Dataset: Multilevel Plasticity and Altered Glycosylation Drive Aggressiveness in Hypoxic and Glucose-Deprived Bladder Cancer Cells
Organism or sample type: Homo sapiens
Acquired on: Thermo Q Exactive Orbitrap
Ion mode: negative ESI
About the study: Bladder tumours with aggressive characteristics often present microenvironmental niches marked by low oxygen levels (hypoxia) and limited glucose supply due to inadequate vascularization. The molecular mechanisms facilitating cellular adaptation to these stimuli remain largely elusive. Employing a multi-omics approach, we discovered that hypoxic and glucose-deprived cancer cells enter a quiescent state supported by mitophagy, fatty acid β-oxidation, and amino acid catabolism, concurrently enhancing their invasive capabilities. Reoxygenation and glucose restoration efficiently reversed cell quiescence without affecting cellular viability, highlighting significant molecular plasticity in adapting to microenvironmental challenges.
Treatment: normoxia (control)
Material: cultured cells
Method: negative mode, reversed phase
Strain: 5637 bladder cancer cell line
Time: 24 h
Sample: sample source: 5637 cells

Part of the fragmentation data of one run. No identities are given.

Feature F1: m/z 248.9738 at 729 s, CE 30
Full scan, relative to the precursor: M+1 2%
(165.201,61)
(170.988,58)
(192.035,53)
(248.974,999)

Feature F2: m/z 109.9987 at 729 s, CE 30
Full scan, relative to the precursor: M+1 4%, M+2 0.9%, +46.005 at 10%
(65.997,15)
(66.008,15)
(92.991,15)
(99.925,77)
(109.999,999)

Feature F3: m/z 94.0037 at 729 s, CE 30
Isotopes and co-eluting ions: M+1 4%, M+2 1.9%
(65.997,122)
(66.009,175)
(67.001,89)
(79.956,158)
(90.090,82)
(94.004,999)

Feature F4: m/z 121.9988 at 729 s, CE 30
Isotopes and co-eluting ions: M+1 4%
(61.987,595)
(63.053,91)
(79.956,181)
(90.009,112)
(94.980,101)
(96.019,999)
(96.905,120)

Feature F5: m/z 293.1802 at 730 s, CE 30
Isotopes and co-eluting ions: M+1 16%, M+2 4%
(96.959,869)
(293.180,999)

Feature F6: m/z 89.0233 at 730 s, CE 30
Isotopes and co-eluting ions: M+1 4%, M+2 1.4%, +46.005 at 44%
(53.220,52)
(58.487,51)
(67.287,49)
(76.072,50)
(89.023,999)

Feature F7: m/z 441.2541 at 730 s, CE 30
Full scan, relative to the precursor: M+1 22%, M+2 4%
(57.062,77)
(96.959,642)
(165.200,126)
(180.876,85)
(301.726,92)
(386.906,87)
(441.255,999)

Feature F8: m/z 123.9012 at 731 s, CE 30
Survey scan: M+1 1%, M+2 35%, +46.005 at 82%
(52.977,25)
(65.997,70)
(79.956,42)
(94.980,70)
(96.019,268)
(96.959,214)
(123.901,999)

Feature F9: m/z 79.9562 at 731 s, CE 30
(79.956,999)

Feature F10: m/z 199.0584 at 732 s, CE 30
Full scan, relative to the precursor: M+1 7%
(61.987,999)
(118.004,44)

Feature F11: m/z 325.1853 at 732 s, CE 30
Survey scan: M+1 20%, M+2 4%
(75.019,7)
(101.041,9)
(110.095,10)
(119.020,8)
(165.200,11)
(183.012,217)
(184.019,12)
(268.198,10)
(325.185,999)

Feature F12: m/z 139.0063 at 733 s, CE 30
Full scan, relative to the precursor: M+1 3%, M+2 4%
(79.956,57)
(94.980,101)
(96.959,999)
(97.930,139)
(139.006,284)

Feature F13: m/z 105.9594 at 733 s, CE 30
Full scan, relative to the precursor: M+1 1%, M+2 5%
(50.212,10)
(53.310,10)
(54.327,11)
(65.013,68)
(88.413,13)
(91.491,15)
(97.720,13)
(105.960,999)

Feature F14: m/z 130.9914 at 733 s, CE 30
(61.987,999)
(115.920,51)

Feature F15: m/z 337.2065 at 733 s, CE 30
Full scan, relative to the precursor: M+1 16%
(79.956,43)
(94.935,69)
(96.959,812)
(103.132,34)
(155.168,35)
(165.211,46)
(177.196,43)
(337.207,999)

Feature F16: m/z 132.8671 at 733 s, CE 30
(60.986,30)
(65.997,30)
(68.995,924)
(90.009,39)
(106.004,44)
(112.985,282)
(115.003,46)
(115.920,520)
(132.867,999)

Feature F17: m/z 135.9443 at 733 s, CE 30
(57.901,31)
(61.987,32)
(65.013,335)
(65.997,141)
(66.009,362)
(79.956,61)
(80.964,207)
(87.999,252)
(93.020,339)
(99.120,34)
(99.925,75)
(100.925,42)
(105.960,52)
(109.003,65)
(109.051,83)
(109.941,999)
(135.944,370)

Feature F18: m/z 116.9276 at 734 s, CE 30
(66.009,172)
(90.009,29)
(99.925,261)
(100.925,20)
(116.928,999)

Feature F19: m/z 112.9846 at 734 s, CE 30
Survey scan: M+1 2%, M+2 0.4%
(68.995,999)
(95.951,44)
(112.985,30)

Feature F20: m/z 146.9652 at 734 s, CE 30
(57.974,76)
(61.987,999)

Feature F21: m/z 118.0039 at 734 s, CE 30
(66.009,999)
(100.925,50)
(118.004,168)

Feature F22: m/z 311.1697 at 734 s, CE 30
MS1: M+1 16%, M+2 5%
(165.204,66)
(183.012,270)
(287.057,20)
(311.170,999)

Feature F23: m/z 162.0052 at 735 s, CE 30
(61.987,115)
(66.009,325)
(115.920,999)
(116.920,75)
(118.015,506)
(118.992,46)

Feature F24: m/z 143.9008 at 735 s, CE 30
(79.956,999)
(80.995,39)

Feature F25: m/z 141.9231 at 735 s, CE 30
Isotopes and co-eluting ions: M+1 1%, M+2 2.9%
(99.925,999)
(100.925,67)
(109.933,118)
(141.923,60)

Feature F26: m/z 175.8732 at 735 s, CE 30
(79.956,39)
(95.916,999)

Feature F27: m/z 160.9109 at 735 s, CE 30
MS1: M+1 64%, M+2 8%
(66.009,300)
(90.009,97)
(115.920,999)
(116.920,119)
(116.928,112)
(117.918,103)
(118.015,457)
(123.901,31)
(125.899,98)
(134.046,57)
(142.925,34)
(160.911,704)

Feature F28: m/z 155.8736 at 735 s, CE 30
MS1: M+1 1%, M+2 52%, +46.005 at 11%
(57.974,999)
(66.009,41)
(77.005,239)
(79.956,60)
(80.964,312)
(85.003,312)
(93.001,34)
(96.960,43)
(108.990,129)
(113.926,113)
(134.091,31)
(155.874,843)

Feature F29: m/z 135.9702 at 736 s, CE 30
(65.013,231)
(65.997,59)
(66.009,282)
(79.956,29)
(80.964,186)
(87.999,195)
(89.944,23)
(93.020,242)
(99.004,21)
(100.925,37)
(105.959,27)
(108.120,24)
(109.051,49)
(109.941,650)
(135.970,999)

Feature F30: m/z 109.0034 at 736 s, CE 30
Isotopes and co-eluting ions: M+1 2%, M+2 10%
(62.030,445)
(81.992,895)
(99.925,999)
(109.004,618)

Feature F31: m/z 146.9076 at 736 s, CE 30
(57.974,62)
(61.987,999)
(146.908,37)

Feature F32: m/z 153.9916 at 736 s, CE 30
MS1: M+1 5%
(66.008,60)
(85.003,435)
(87.999,999)
(96.959,58)
(103.994,63)
(127.025,649)
(153.992,831)

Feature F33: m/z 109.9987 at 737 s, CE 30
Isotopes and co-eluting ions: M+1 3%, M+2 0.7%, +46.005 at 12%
(50.984,15)
(58.028,17)
(65.997,22)
(66.009,29)
(81.946,15)
(99.925,42)
(99.995,17)
(109.999,999)

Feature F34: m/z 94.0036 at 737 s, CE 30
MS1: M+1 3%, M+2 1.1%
(65.893,92)
(65.997,125)
(66.009,259)
(67.001,97)
(79.956,237)
(94.004,999)

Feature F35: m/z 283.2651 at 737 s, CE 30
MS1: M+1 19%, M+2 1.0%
(107.973,8)
(165.212,14)
(283.265,999)

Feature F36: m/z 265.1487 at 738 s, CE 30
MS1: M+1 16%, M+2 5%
(96.959,824)
(165.208,53)
(169.120,30)
(265.149,999)

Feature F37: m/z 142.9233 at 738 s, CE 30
(79.956,999)
(99.925,161)
(100.925,150)

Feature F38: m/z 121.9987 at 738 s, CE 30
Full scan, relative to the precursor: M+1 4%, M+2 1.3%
(57.017,68)
(61.987,532)
(79.956,162)
(96.019,999)

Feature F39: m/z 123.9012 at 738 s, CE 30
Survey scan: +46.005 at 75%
(58.933,31)
(65.997,42)
(79.956,70)
(84.087,30)
(87.069,34)
(94.980,51)
(95.865,34)
(96.019,285)
(96.959,270)
(113.069,36)
(123.901,999)

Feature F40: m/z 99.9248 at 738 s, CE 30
(53.943,10)
(68.784,10)
(99.925,999)

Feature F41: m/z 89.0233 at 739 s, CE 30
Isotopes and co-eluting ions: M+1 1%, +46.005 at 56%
(50.261,50)
(52.778,49)
(56.549,49)
(61.328,50)
(66.266,64)
(72.984,63)
(77.738,60)
(82.359,61)
(89.023,999)

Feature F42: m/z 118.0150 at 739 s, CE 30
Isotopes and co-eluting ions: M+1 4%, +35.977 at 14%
(66.009,999)
(100.925,52)
(118.015,735)

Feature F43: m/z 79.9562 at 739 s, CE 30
(79.956,999)

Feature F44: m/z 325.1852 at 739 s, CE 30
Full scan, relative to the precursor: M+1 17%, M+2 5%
(61.987,13)
(139.975,11)
(165.204,23)
(183.012,228)
(184.020,17)
(282.847,14)
(325.186,999)

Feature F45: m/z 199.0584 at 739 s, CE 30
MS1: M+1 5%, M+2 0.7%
(61.987,999)

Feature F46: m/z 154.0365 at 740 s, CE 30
(66.009,45)
(85.003,695)
(87.999,906)
(96.959,150)
(102.030,39)
(103.995,44)
(127.025,999)
(154.037,117)

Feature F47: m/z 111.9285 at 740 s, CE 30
(63.961,70)
(68.995,999)
(79.956,740)
(95.951,52)
(111.929,58)

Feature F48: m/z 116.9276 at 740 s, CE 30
(66.009,196)
(90.009,33)
(99.925,272)
(100.925,30)
(116.928,999)

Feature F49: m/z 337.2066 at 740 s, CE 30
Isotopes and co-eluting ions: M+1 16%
(79.956,23)
(96.959,564)
(165.214,20)
(332.370,17)
(337.207,999)

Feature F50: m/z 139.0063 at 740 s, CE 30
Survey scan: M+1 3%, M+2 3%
(79.956,49)
(94.980,73)
(96.959,999)
(97.930,120)
(139.006,273)

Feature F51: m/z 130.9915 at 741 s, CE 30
(61.987,999)
(115.920,35)

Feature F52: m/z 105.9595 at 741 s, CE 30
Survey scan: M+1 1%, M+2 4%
(65.013,33)
(91.125,12)
(92.103,14)
(105.959,999)

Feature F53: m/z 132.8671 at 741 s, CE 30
(65.997,28)
(68.995,843)
(77.013,64)
(79.956,35)
(90.009,58)
(97.931,36)
(106.004,76)
(112.985,289)
(115.003,58)
(115.920,656)
(132.867,999)

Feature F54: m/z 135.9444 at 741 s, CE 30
(65.013,312)
(65.997,54)
(66.009,363)
(79.956,48)
(80.964,213)
(87.999,157)
(93.020,260)
(99.925,140)
(100.925,39)
(105.959,43)
(109.051,40)
(109.941,999)
(135.944,377)

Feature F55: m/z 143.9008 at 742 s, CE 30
(79.956,999)

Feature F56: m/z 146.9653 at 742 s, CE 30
(57.974,39)
(61.987,999)

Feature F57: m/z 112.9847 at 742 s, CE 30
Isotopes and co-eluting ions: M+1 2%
(68.995,999)
(79.956,35)
(95.951,50)

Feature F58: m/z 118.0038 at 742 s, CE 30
(66.009,999)
(100.925,61)
(118.004,155)

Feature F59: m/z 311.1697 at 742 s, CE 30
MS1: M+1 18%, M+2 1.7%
(53.925,25)
(65.965,29)
(79.956,36)
(98.873,32)
(165.214,40)
(183.012,269)
(276.137,34)
(311.170,999)

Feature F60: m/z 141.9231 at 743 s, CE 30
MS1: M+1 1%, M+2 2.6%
(99.925,999)
(100.925,74)
(109.933,118)
(141.923,76)

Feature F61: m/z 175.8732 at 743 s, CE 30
(79.956,36)
(95.916,999)

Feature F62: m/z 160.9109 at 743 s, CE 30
(66.009,214)
(90.009,84)
(115.920,999)
(116.920,87)
(116.928,66)
(117.918,84)
(118.015,312)
(123.901,59)
(125.899,134)
(134.046,75)
(160.911,606)

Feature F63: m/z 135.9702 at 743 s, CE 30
(65.013,270)
(65.997,110)
(66.008,247)
(79.956,44)
(80.964,179)
(87.999,143)
(93.020,230)
(99.925,45)
(105.959,40)
(109.051,33)
(109.941,999)
(135.970,924)
